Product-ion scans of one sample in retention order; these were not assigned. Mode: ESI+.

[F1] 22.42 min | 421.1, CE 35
178.0 / 2; 210.0 / 100; 306.9 / 2; 327.0 / 3; 374.7 / 2; 377.1 / 2; 380.0 / 1; 385.7 / 2; 391.9 / 1; 401.1 / 2; 402.9 / 28; 404.0 / 32; 405.0 / 2

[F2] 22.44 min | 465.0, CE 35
256.0 / 2; 330.0 / 2; 351.0 / 5; 371.0 / 5; 379.4 / 2; 389.2 / 2; 408.4 / 2; 419.0 / 2; 428.0 / 2; 429.2 / 4; 445.1 / 100; 447.0 / 48; 448.2 / 8; 455.9 / 2

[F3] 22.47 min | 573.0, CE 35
383.1 / 26; 455.5 / 3; 459.0 / 100; 475.2 / 5; 513.8 / 2; 527.2 / 6; 531.9 / 4; 537.2 / 3; 550.4 / 3; 554.2 / 7; 555.1 / 16; 562.7 / 4; 563.5 / 8; 564.4 / 5

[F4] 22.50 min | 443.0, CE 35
155.9 / 5; 178.1 / 4; 200.1 / 36; 221.1 / 3; 232.0 / 8; 234.2 / 4; 265.0 / 32; 266.0 / 100; 323.0 / 12; 329.1 / 4; 336.2 / 16; 424.4 / 17; 425.2 / 24; 426.1 / 61

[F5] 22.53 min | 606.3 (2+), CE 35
416.4 / 24; 497.0 / 21; 499.6 / 21; 505.4 / 33; 530.2 / 22; 560.0 / 35; 574.5 / 25; 587.8 / 100; 588.7 / 73; 589.4 / 35; 597.3 / 73; 598.0 / 26; 677.5 / 32; 805.6 / 46

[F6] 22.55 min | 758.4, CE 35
480.2 / 14; 513.4 / 32; 514.6 / 21; 585.4 / 19; 629.2 / 23; 644.1 / 13; 659.0 / 14; 698.3 / 27; 714.1 / 24; 727.7 / 13; 739.4 / 96; 740.5 / 100; 741.4 / 93; 748.2 / 14

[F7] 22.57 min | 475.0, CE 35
264.0 / 7; 266.0 / 13; 295.9 / 16; 297.2 / 5; 298.1 / 8; 355.0 / 5; 379.4 / 4; 401.0 / 4; 431.0 / 6; 439.0 / 8; 456.2 / 14; 457.0 / 49; 458.0 / 100; 459.3 / 8

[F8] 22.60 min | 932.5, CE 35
489.6 / 9; 681.3 / 9; 741.6 / 11; 753.4 / 10; 817.4 / 14; 818.1 / 9; 827.5 / 20; 870.6 / 11; 878.2 / 16; 888.8 / 22; 896.3 / 11; 902.6 / 20; 914.5 / 100; 915.6 / 41

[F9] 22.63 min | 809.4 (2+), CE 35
394.1 / 30; 546.4 / 18; 694.9 / 25; 773.2 / 41; 783.1 / 22; 790.8 / 26; 791.6 / 76; 795.4 / 18; 800.3 / 81; 888.6 / 17; 989.5 / 43; 1090.5 / 100; 1382.4 / 19; 1390.8 / 24

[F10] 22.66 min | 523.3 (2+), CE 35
370.9 / 12; 405.7 / 16; 408.9 / 14; 414.4 / 100; 423.5 / 53; 429.1 / 13; 460.2 / 13; 503.2 / 12; 504.5 / 38; 505.1 / 59; 506.0 / 36; 590.4 / 14; 758.4 / 23; 845.5 / 15

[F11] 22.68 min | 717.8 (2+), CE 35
463.8 / 24; 562.2 / 21; 580.4 / 23; 603.0 / 100; 604.1 / 21; 653.4 / 45; 681.6 / 40; 689.1 / 34; 693.1 / 31; 699.1 / 91; 700.0 / 73; 708.4 / 33; 855.4 / 41; 1041.5 / 23

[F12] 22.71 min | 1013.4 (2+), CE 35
426.1 / 61; 533.6 / 43; 767.5 / 85; 832.3 / 67; 892.0 / 56; 896.3 / 60; 922.6 / 36; 995.5 / 100; 996.6 / 70; 1137.7 / 50; 1242.4 / 36; 1380.4 / 59; 1493.7 / 70; 1582.7 / 56

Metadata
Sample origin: Homo sapiens
Instrument: Thermo LTQ XL
Method: gel loaded with 2ug_Protein
Treatment: exercise on treadmill
Fraction: gel slice B
Material: sweat
Run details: chromatography: Reversed phase; Easy-Spray PepMap 50µm x 150µm, 100Å, 2µm
Project: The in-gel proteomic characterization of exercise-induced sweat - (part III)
